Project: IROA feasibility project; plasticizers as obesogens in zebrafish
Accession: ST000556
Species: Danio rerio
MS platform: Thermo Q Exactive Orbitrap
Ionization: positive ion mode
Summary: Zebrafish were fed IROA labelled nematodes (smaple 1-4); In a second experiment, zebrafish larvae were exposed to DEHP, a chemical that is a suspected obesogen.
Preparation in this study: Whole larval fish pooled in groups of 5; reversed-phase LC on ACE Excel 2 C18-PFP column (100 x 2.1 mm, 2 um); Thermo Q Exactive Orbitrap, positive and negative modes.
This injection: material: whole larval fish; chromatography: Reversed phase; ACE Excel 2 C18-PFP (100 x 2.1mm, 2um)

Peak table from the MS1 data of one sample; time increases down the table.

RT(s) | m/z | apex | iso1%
4 | 201.991 | 2.4e5 | -
4 | 70.991 | 2.3e5 | -
4 | 86.006 | 2.1e5 | -
4 | 79.996 | 2.1e5 | -
4 | 163.490 | 2.0e5 | -
4 | 91.024 | 2.0e5 | -
4 | 302.918 | 1.9e5 | -
4 | 88.004 | 1.9e5 | -
4 | 136.468 | 1.8e5 | -
4 | 72.081 | 1.8e5 | -
4 | 160.964 | 1.7e5 | -
4 | 129.979 | 1.7e5 | -
4 | 126.987 | 1.6e5 | -
4 | 87.506 | 1.6e5 | -
4 | 138.495 | 1.5e5 | -
4 | 116.107 | 1.4e5 | -
4 | 196.016 | 1.4e5 | -
4 | 230.889 | 7.7e4 | -
4 | 117.529 | 6.7e4 | -
4 | 228.007 | 6.4e4 | -
4 | 94.546 | 5.7e4 | -
4 | 190.978 | 4.9e4 | -
4 | 130.522 | 2.8e5 | -
4 | 147.970 | 2.1e5 | -
4 | 132.475 | 1.2e5 | -
4 | 276.896 | 9.9e4 | -
4 | 152.478 | 8.0e4 | -
4 | 128.070 | 6.1e4 | -
5 | 149.988 | 1.7e5 | -
5 | 195.993 | 1.7e5 | -
5 | 126.972 | 1.5e5 | -
5 | 167.998 | 1.4e5 | -
5 | 223.987 | 1.4e5 | 14
5 | 128.971 | 1.4e5 | -
5 | 85.076 | 9.9e4 | -
5 | 116.070 | 9.5e4 | -
5 | 125.529 | 8.7e4 | -
5 | 161.003 | 6.4e4 | -
5 | 162.002 | 5.7e4 | -
5 | 117.934 | 5.3e4 | -
5 | 197.992 | 4.2e4 | -
5 | 108.023 | 4.0e4 | -
5 | 139.497 | 4.0e4 | -
5 | 169.998 | 1.1e5 | -
5 | 226.974 | 1.1e5 | -
5 | 75.055 | 8.3e4 | -
5 | 128.950 | 7.6e4 | -
5 | 184.485 | 5.4e4 | -
5 | 178.990 | 5.2e4 | -
5 | 218.984 | 4.8e4 | -
5 | 119.514 | 4.0e4 | -
6 | 115.050 | 9.1e4 | -
6 | 143.040 | 2.0e5 | -
6 | 104.045 | 4.2e4 | -
7 | 79.006 | 4.7e4 | -
7 | 86.060 | 4.2e4 | -
7 | 114.073 | 3.9e4 | -
7 | 84.045 | 5.6e4 | -
7 | 90.521 | 4.5e4 | -
7 | 190.993 | 4.0e4 | -
7 | 101.034 | 8.8e4 | -
7 | 93.021 | 7.7e4 | -
7 | 172.977 | 8.4e4 | -
9 | 161.969 | 1.2e5 | -
9 | 114.971 | 6.3e4 | -
9 | 94.005 | 2.5e5 | -
9 | 190.003 | 6.1e4 | -
9 | 96.002 | 8.2e4 | -
10 | 163.964 | 5.2e4 | -
10 | 83.037 | 4.4e4 | -
10 | 152.947 | 6.8e4 | -
10 | 87.044 | 6.5e4 | -
11 | 186.956 | 1.9e5 | -
12 | 88.039 | 1.1e5 | -
12 | 101.059 | 7.1e4 | 9
12 | 115.075 | 7.2e4 | -
13 | 100.039 | 1.3e5 | -
13 | 99.055 | 1.4e5 | -
14 | 113.034 | 6.2e4 | -
15 | 102.055 | 8.7e4 | -
15 | 118.050 | 4.8e4 | -
16 | 88.076 | 1.4e5 | -
16 | 148.039 | 7.3e4 | -
17 | 177.980 | 6.2e4 | -
17 | 119.081 | 1.6e5 | -
17 | 120.077 | 8.3e4 | -
18 | 108.536 | 1.0e5 | -
19 | 127.967 | 6.5e4 | -
20 | 134.045 | 1.0e5 | -
20 | 129.963 | 4.5e4 | -
24 | 157.973 | 9.7e4 | -
29 | 160.973 | 4.5e4 | -
32 | 193.989 | 6.7e4 | -
33 | 140.982 | 5.5e4 | -
33 | 121.072 | 4.1e4 | -
33 | 97.008 | 2.8e5 | -
33 | 98.984 | 2.3e5 | -
33 | 198.001 | 1.7e5 | -
33 | 161.049 | 1.5e5 | -
33 | 174.984 | 1.2e5 | -
33 | 152.997 | 1.2e5 | -
33 | 166.029 | 8.2e4 | -
33 | 141.978 | 7.7e4 | -
33 | 199.029 | 7.5e4 | -
33 | 201.992 | 6.8e4 | -
33 | 134.003 | 6.5e4 | -
33 | 116.966 | 5.8e4 | -
33 | 171.034 | 5.6e4 | -
33 | 124.019 | 5.1e4 | -
33 | 119.040 | 4.3e4 | -
34 | 138.034 | 1.2e5 | -
34 | 172.018 | 9.4e4 | -
34 | 184.969 | 8.9e4 | -
34 | 106.008 | 8.7e4 | -
34 | 88.981 | 5.7e4 | -
34 | 149.013 | 4.2e4 | -
34 | 134.986 | 2.3e5 | -
34 | 116.976 | 8.4e4 | -
34 | 93.023 | 6.3e4 | -
34 | 198.209 | 3.8e4 | -
34 | 207.985 | 1.2e5 | -
34 | 392.287 | 4.5e4 | -
35 | 215.993 | 2.5e5 | -
35 | 231.970 | 1.6e5 | -
35 | 208.954 | 1.2e5 | -
35 | 104.030 | 1.0e5 | -
35 | 179.990 | 9.5e4 | -
35 | 92.040 | 8.6e4 | -
35 | 224.955 | 6.1e4 | -
35 | 103.526 | 5.6e4 | -
35 | 116.002 | 4.9e4 | -
35 | 197.022 | 4.6e4 | -
35 | 142.035 | 2.5e5 | -
35 | 187.986 | 2.2e5 | -
35 | 89.545 | 2.2e5 | -
35 | 133.983 | 2.1e5 | -
35 | 94.521 | 1.9e5 | -
35 | 147.024 | 1.5e5 | -
35 | 101.025 | 1.3e5 | -
35 | 140.961 | 9.7e4 | -
35 | 80.020 | 8.1e4 | -
35 | 89.021 | 6.8e4 | -
35 | 93.513 | 6.7e4 | -
35 | 125.038 | 6.3e4 | -
35 | 84.035 | 5.8e4 | -
35 | 262.007 | 5.7e4 | -
35 | 199.941 | 5.6e4 | -
35 | 141.050 | 4.7e4 | -
35 | 140.526 | 3.8e4 | -
35 | 167.963 | 2.9e5 | -
35 | 234.961 | 2.7e5 | 27
35 | 90.020 | 2.2e5 | -
35 | 134.992 | 2.0e5 | -
35 | 72.009 | 2.0e5 | -
35 | 88.953 | 1.5e5 | -
35 | 93.024 | 1.4e5 | -
35 | 165.050 | 1.4e5 | -
35 | 106.539 | 1.3e5 | -
35 | 92.024 | 1.0e5 | -
35 | 141.006 | 1.0e5 | -
35 | 133.976 | 1.0e5 | -
35 | 260.010 | 9.9e4 | -
35 | 187.056 | 8.9e4 | -
35 | 104.523 | 8.1e4 | -
35 | 192.939 | 8.1e4 | -
35 | 117.990 | 7.8e4 | -
35 | 328.897 | 7.2e4 | -
35 | 164.040 | 6.5e4 | -
35 | 72.028 | 6.1e4 | -
35 | 200.937 | 5.3e4 | -
35 | 127.002 | 3.2e5 | -
35 | 223.989 | 3.1e5 | -
35 | 95.044 | 3.0e5 | -
35 | 233.966 | 2.7e5 | -
35 | 243.000 | 2.7e5 | -
35 | 147.989 | 2.6e5 | -
35 | 84.011 | 2.3e5 | -
35 | 108.536 | 2.3e5 | -
35 | 243.996 | 2.3e5 | 14
35 | 195.025 | 2.2e5 | -
35 | 177.957 | 2.0e5 | -
35 | 139.527 | 1.8e5 | -
35 | 217.988 | 1.7e5 | -
35 | 172.009 | 1.6e5 | -
35 | 136.509 | 1.6e5 | -
35 | 140.002 | 1.5e5 | -
35 | 219.984 | 1.5e5 | -
35 | 122.476 | 1.4e5 | -
35 | 146.508 | 1.3e5 | -
35 | 155.030 | 1.3e5 | -
35 | 79.516 | 1.3e5 | -
35 | 80.034 | 1.2e5 | -
35 | 271.916 | 9.2e4 | -
35 | 102.518 | 9.0e4 | -
35 | 114.497 | 8.7e4 | -
35 | 106.963 | 8.5e4 | -
35 | 117.997 | 8.4e4 | -
35 | 128.520 | 8.1e4 | -
35 | 346.907 | 6.9e4 | -
35 | 123.008 | 6.4e4 | -
